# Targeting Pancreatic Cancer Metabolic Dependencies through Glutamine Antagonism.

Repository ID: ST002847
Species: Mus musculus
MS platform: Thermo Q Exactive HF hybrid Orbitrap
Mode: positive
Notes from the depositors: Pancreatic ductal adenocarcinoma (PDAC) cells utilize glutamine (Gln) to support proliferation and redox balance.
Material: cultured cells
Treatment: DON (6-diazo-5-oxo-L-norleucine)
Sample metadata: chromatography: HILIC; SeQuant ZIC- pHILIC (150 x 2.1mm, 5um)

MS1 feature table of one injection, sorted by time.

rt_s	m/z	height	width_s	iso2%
743	213.1232	5.8e4	18	-
744	276.1183	1.7e5	12	-
744	121.9693	1.4e5	7	-
744	530.0894	5.1e4	8	-
744	190.1071	3.8e4	12	-
745	184.1086	6.4e4	37	-
745	735.5705	3.6e4	21	-
747	315.0785	1.4e5	13	-
747	347.0242	1.2e5	18	-
747	520.1047	7.4e4	15	-
747	293.0968	7.2e4	9	-
747	103.0505	3.5e4	13	-
748	498.1233	1.5e5	11	-
748	188.0547	6.5e4	15	-
748	234.0244	5.2e4	15	-
748	249.1076	4.7e4	20	-
748	811.6661	4.5e4	38	-
748	184.0079	4.1e4	15	-
750	213.0153	1.8e5	14	-
750	456.1992	1.0e5	13	-
750	184.0320	4.9e4	20	-
750	217.0817	4.2e4	17	-
750	375.0247	3.4e4	13	-
751	297.0472	1.6e5	12	-
751	415.0168	8.0e4	18	-
751	78.0522	5.0e4	15	-
751	138.0548	4.1e4	66	-
751	202.1798	4.0e4	29	-
751	816.6438	3.8e4	30	-
752	121.9934	1.6e5	13	-
752	787.6662	1.5e5	68	-
752	423.1293	1.1e5	13	-
752	353.0134	9.9e4	14	-
752	395.1077	9.4e4	13	-
752	526.0932	9.2e4	12	-
752	393.0349	7.5e4	18	-
752	639.1223	5.5e4	22	-
752	629.1084	5.1e4	9	-
752	423.0772	5.0e4	10	-
752	548.0754	5.0e4	10	-
752	244.1905	4.4e4	23	-
752	198.1237	4.3e4	24	-
754	260.0524	2.3e5	12	-
754	213.0953	2.0e5	47	-
754	216.0142	9.1e4	15	-
754	204.0869	6.6e4	22	-
754	96.0448	6.5e4	20	-
754	324.0582	6.2e4	15	-
754	548.1273	6.1e4	18	-
754	371.3143	5.5e4	92	-
754	241.1545	5.3e4	74	-
754	359.0216	4.6e4	18	-
754	128.0706	3.9e4	32	-
754	78.0976	3.8e4	10	-
754	310.2582	3.6e4	27	-
754	651.0908	3.5e4	8	-
755	121.9702	1.0e5	14	-
755	78.0636	9.7e4	6	-
755	290.0193	7.2e4	15	-
755	129.0659	4.7e4	45	-
757	122.0156	1.0e5	17	-
757	218.1492	3.6e4	12	-
758	150.0341	2.2e5	13	-
758	184.0294	1.8e5	15	-
758	78.0645	1.0e5	11	-
758	100.0219	9.9e4	14	-
758	78.0874	9.2e4	10	-
758	282.0340	5.6e4	16	-
758	238.0917	3.5e4	6	-
759	121.9712	9.8e4	14	-
759	214.0135	4.5e4	8	-
759	310.0946	3.6e4	31	-
761	171.0052	1.6e5	12	-
761	183.9834	8.9e4	25	-
761	620.0981	4.3e4	15	-
762	140.0107	1.6e5	13	-
762	450.0172	1.1e5	24	-
762	384.9658	4.6e4	8	-
762	212.8280	3.5e4	27	-
762	190.1071	3.4e4	24	-
764	192.9872	2.5e5	12	-
764	122.0170	8.1e4	13	-
764	121.9724	7.7e4	11	-
764	248.9823	7.5e4	13	-
764	78.0879	7.2e4	11	-
765	176.9613	1.5e5	13	-
765	270.9637	7.2e4	15	-
765	122.0163	6.8e4	27	-
765	376.0523	4.9e4	15	-
765	193.1335	4.9e4	20	-
766	276.1183	2.3e5	13	-
766	235.0922	1.9e5	16	-
766	214.9686	1.8e5	15	-
768	282.1176	1.7e5	13	-
768	184.1195	1.3e5	14	-
768	184.0290	1.2e5	8	-
768	212.1523	9.8e4	6	-
768	748.6178	8.0e4	32	-
768	78.0647	6.9e4	25	-
769	121.9938	1.1e5	26	-
769	137.0457	6.7e4	42	-
770	191.0661	1.6e5	13	-
770	74.0607	1.2e5	43	-
770	442.1837	7.8e4	16	-
770	275.1707	4.5e4	13	-
770	78.0868	4.2e4	9	-
770	211.9839	3.9e4	18	-
770	70.0658	3.4e4	31	-
770	198.1238	3.4e4	9	-
771	304.0993	1.3e5	13	-
771	213.0480	9.6e4	10	-
771	347.1665	6.9e4	13	-
771	401.0592	5.3e4	12	-
773	88.0762	1.3e5	81	-
773	204.0869	4.5e4	12	-
774	106.0865	2.2e5	25	-
774	227.0639	6.9e4	12	-
774	346.0463	3.5e4	20	-
775	568.1825	6.8e4	17	-
775	130.9664	4.1e4	54	-
775	194.1019	3.6e4	29	-
777	262.1028	2.7e5	17	-
777	262.1504	1.1e5	13	-
777	172.1159	7.9e4	139	-
777	330.9846	6.3e4	15	-
777	176.0919	4.7e4	15	-
778	279.6854	9.6e4	30	-
778	231.0262	9.0e4	18	-
778	730.2352	8.1e4	15	-
778	445.1634	5.4e4	18	-
778	289.1612	4.6e4	15	-
778	280.2627	3.7e4	37	-
778	157.0802	3.4e4	38	-
779	72.0815	9.6e4	25	-
779	121.9937	8.5e4	24	-
779	78.0644	5.5e4	8	-
779	284.0844	4.4e4	11	-
781	128.9535	1.0e5	15	-
781	274.9896	9.5e4	13	-
781	464.0944	3.7e4	15	-
782	293.0836	1.4e5	12	-
782	261.1552	5.2e4	12	-
782	303.1766	4.4e4	13	-
782	193.1336	4.1e4	12	-
782	554.1673	3.7e4	10	-
786	379.0364	1.4e5	11	-
786	532.1854	7.6e4	13	-
786	241.0306	6.3e4	11	-
786	152.0567	4.8e4	23	-
786	213.0151	4.5e4	17	-
787	319.1604	1.0e5	10	-
787	78.0648	6.0e4	16	-
787	245.0376	4.6e4	11	-
787	435.0315	3.4e4	7	-
787	96.0641	3.4e4	20	-
788	713.1018	3.4e4	8	-
790	338.0754	2.2e5	11	-
790	691.1202	1.8e5	8	-
790	373.0285	1.3e5	9	-
790	310.0861	1.3e5	94	-
790	948.2121	1.1e5	49	-
790	184.0290	7.8e4	19	-
790	324.0584	6.7e4	14	-
790	568.1419	6.7e4	10	-
790	122.0167	6.4e4	14	-
790	121.9726	5.6e4	28	-
790	78.0768	5.2e4	9	-
790	413.0497	4.3e4	11	-
790	233.0587	4.1e4	79	-
790	217.0817	4.0e4	15	-
790	617.0834	4.0e4	8	-
791	212.0389	1.5e5	24	-
791	948.4637	1.1e5	14	-
791	88.0762	1.1e5	25	-
791	748.6178	7.5e4	68	-
791	78.0648	6.5e4	14	-
791	248.0872	4.7e4	18	-
791	173.0206	4.6e4	12	-
791	212.2080	4.5e4	10	-
791	244.0927	4.0e4	16	-
791	669.1385	3.8e4	7	-
793	261.0365	1.6e5	14	-
793	948.7135	6.4e4	40	-
793	948.9627	5.5e4	56	-
793	78.0776	5.3e4	8	-
793	280.1870	3.6e4	31	-
794	212.1500	1.6e5	7	-
794	121.9942	7.3e4	16	-
794	78.0879	6.1e4	20	-
794	947.9607	5.4e4	11	-
795	221.0768	9.5e4	22	-
795	121.9717	6.9e4	23	-
797	339.3440	1.1e5	286	-
797	487.9822	4.8e4	44	-
797	207.0050	4.2e4	15	-
797	758.7702	3.7e4	47	-
798	293.0970	4.9e4	55	-
798	102.1280	3.5e4	104	-
800	105.9539	7.6e4	379	-
800	81.0341	5.4e4	21	-
801	140.0106	9.5e4	33	-
801	248.0875	3.9e4	7	-
802	416.8590	2.8e5	16	-
802	438.8408	1.1e5	18	-
802	329.0760	4.4e4	13	-
804	145.9854	2.1e5	139	-
804	125.0710	4.2e4	27	-
804	476.8259	3.9e4	23	-
805	336.8931	2.8e5	23	-
805	121.9736	5.3e4	9	-
805	312.0493	3.4e4	16	-
806	380.1109	1.6e5	16	-
806	758.9713	3.5e4	48	-
807	78.0885	5.4e4	8	-
807	211.1537	4.6e4	24	-
807	213.0417	3.7e4	33	-
807	217.1066	3.6e4	80	-
809	256.9273	2.8e5	26	-
809	149.0233	2.4e5	159	-
809	251.0691	1.5e5	130	-
809	121.9954	7.9e4	28	-
809	358.8748	7.5e4	26	-
809	78.0655	5.2e4	9	-
809	204.0869	3.9e4	32	-
810	212.1516	1.7e5	32	-
810	225.0153	8.1e4	15	-
810	396.8594	5.1e4	25	-
810	78.0878	5.0e4	22	-
810	139.0501	3.8e4	127	-
811	212.8272	5.0e4	8	-
813	283.0182	2.2e5	19	-
813	219.0050	2.2e5	14	-
813	198.0970	1.5e5	14	-
813	278.9092	1.0e5	30	-
813	122.0169	6.0e4	8	-
813	78.0772	5.7e4	13	-
813	276.1545	5.6e4	29	-
813	487.9882	4.4e4	34	-
813	127.0390	3.6e4	14	-
814	103.9557	1.4e5	31	-
814	212.1495	1.3e5	6	-
814	268.1025	1.1e5	15	-
814	313.0286	6.8e4	13	-
815	237.0154	7.4e4	14	-
815	171.0052	6.2e4	15	-
815	316.8937	4.5e4	30	-
816	163.1328	6.8e4	153	-
818	273.0364	8.4e4	21	-
818	122.0175	5.4e4	12	-
818	78.0659	5.1e4	10	-
818	778.1332	3.7e4	36	-
819	176.9614	2.1e5	90	-
819	97.0287	1.6e5	7	-
819	239.1386	7.2e4	175	-
819	184.1194	3.9e4	14	-
820	194.1176	4.4e4	93	-
822	205.0817	1.7e5	14	-
823	171.1379	3.6e4	59	-
823	487.9827	3.5e4	7	-
824	212.2080	4.8e4	21	-
826	212.0386	1.8e5	23	-
826	78.0776	6.2e4	6	-
826	78.0658	5.8e4	12	-
826	186.0776	5.6e4	6	-
827	262.0500	2.7e5	61	-
827	589.0420	2.4e5	18	-
827	426.9897	1.3e5	22	-
827	226.1796	9.8e4	177	-
827	567.0602	8.2e4	15	-
827	121.9978	5.9e4	14	-
827	212.2060	5.7e4	35	-
827	313.1747	4.7e4	93	-
827	274.9705	4.1e4	20	-
827	665.0370	3.8e4	21	-
827	292.9813	3.7e4	15	-
827	212.1265	3.6e4	20	-
828	212.1497	1.6e5	10	-
828	168.0688	1.2e5	121	-
828	383.2163	1.1e5	297	-
828	121.9736	6.5e4	13	-
828	809.0082	6.0e4	13	-
828	502.9844	5.5e4	19	-
828	204.0869	4.8e4	40	-
829	211.9831	5.4e4	29	-
829	78.0770	5.1e4	18	-
831	121.9949	8.9e4	21	-
831	78.0888	6.2e4	17	-
831	215.1018	3.6e4	77	-
832	121.9743	5.7e4	13	-
832	193.1336	5.0e4	60	-
833	122.0182	4.9e4	9	-
834	78.0889	4.6e4	10	-
834	186.0772	4.2e4	14	-
834	241.1544	4.0e4	55	-
834	405.1603	3.4e4	20	-
835	212.0404	1.3e5	10	-
835	228.1956	7.0e4	127	-
837	365.2059	7.0e4	165	-
837	78.0658	4.9e4	13	-
838	348.0692	7.1e4	23	-
838	78.0880	5.7e4	7	-
838	122.0160	5.6e4	28	-
838	78.0770	5.5e4	13	-
838	151.0613	4.2e4	67	-
838	831.0282	3.5e4	26	-
839	191.0661	1.4e5	13	-
839	211.9832	4.6e4	31	-
839	195.1224	3.6e4	33	-
841	212.1498	1.3e5	9	-
841	121.9957	7.2e4	19	-
841	121.9662	6.5e4	50	-
842	386.0456	8.0e4	15	-
843	334.1234	4.2e4	15	-
845	438.9870	3.5e4	19	-
846	417.0056	2.8e5	18	-
846	377.0132	4.9e4	18	-
846	158.0268	4.4e4	14	-
846	212.8285	4.0e4	18	-
847	180.0446	1.9e5	14	-
847	412.0501	1.5e5	18	-
847	212.0401	1.2e5	21	-
850	261.0364	2.5e5	14	-
850	109.0286	8.7e4	13	-
850	278.0631	8.2e4	13	-
850	121.9731	5.2e4	7	-
850	122.0178	5.1e4	12	-
850	78.0660	4.7e4	7	-
850	744.0800	4.7e4	19	-
850	212.2078	4.1e4	16	-
851	243.0260	2.6e5	13	-
851	212.1512	1.3e5	14	-
851	140.0106	7.7e4	15	-
851	372.5437	5.5e4	18	-
851	521.0650	4.0e4	14	-
851	298.9917	3.6e4	14	-
852	78.0765	4.5e4	16	-
854	243.1434	1.4e5	16	-
854	274.0138	8.1e4	22	-
854	84.0450	6.7e4	22	-
855	431.1009	2.8e5	14	-
855	449.0756	6.0e4	15	-
855	831.1975	4.1e4	17	-
855	304.9999	3.7e4	19	-
856	78.0868	4.8e4	18	-
858	278.0209	5.3e4	25	-
858	78.0642	4.6e4	17	-
859	370.0725	6.9e4	14	-
859	617.9459	5.1e4	27	-
859	374.0797	4.1e4	13	-
860	121.9907	6.9e4	5	-
860	122.0123	5.0e4	8	-
860	78.0857	4.9e4	6	-
861	193.1335	3.8e4	45	-
861	453.0826	3.7e4	17	-
865	104.0877	9.0e4	6	-
867	104.1262	1.2e5	7	-
867	78.0633	4.8e4	9	-
868	508.0011	8.5e4	53	-
868	121.9662	6.3e4	25	-
868	198.9432	6.2e4	36	-
869	104.1260	1.5e5	5	-
869	104.0877	1.5e5	6	-
869	121.9904	8.1e4	5	-
870	142.9480	2.5e5	27	-
870	300.8907	6.8e4	30	-
870	262.9061	5.7e4	28	-
872	105.1042	1.9e5	8	-
872	220.9253	5.2e4	17	-
872	830.9411	5.1e4	13	-
872	254.9382	3.8e4	31	-
873	104.1265	2.5e5	5	-
873	104.0885	2.3e5	5	-
873	104.0688	1.0e5	5	-
873	78.0634	7.1e4	9	-
873	78.0749	6.8e4	9	-
873	78.0859	6.5e4	13	-
873	104.1444	5.6e4	6	-
873	706.0797	3.4e4	20	-
876	121.9927	1.2e5	9	-
876	104.1278	1.1e5	7	-
876	78.0635	8.6e4	10	-
876	78.0863	8.2e4	5	-
876	78.0747	7.7e4	6	-
876	164.9300	4.4e4	33	-
877	906.4884	4.7e4	13	-
877	906.7612	3.4e4	12	-
878	88.0762	1.5e5	69	-
878	121.9663	5.5e4	28	-
878	104.1821	5.0e4	11	-
878	186.9999	4.8e4	15	-
878	122.0107	4.8e4	5	-
879	104.1456	1.5e5	9	-
879	78.0853	9.5e4	8	-
879	78.0624	7.9e4	5	-
879	104.0926	7.8e4	27	-
879	618.0713	6.8e4	27	-
879	380.8566	6.1e4	26	-
879	208.9818	5.0e4	22	-
880	78.0744	8.7e4	6	-
880	340.0796	6.4e4	15	-
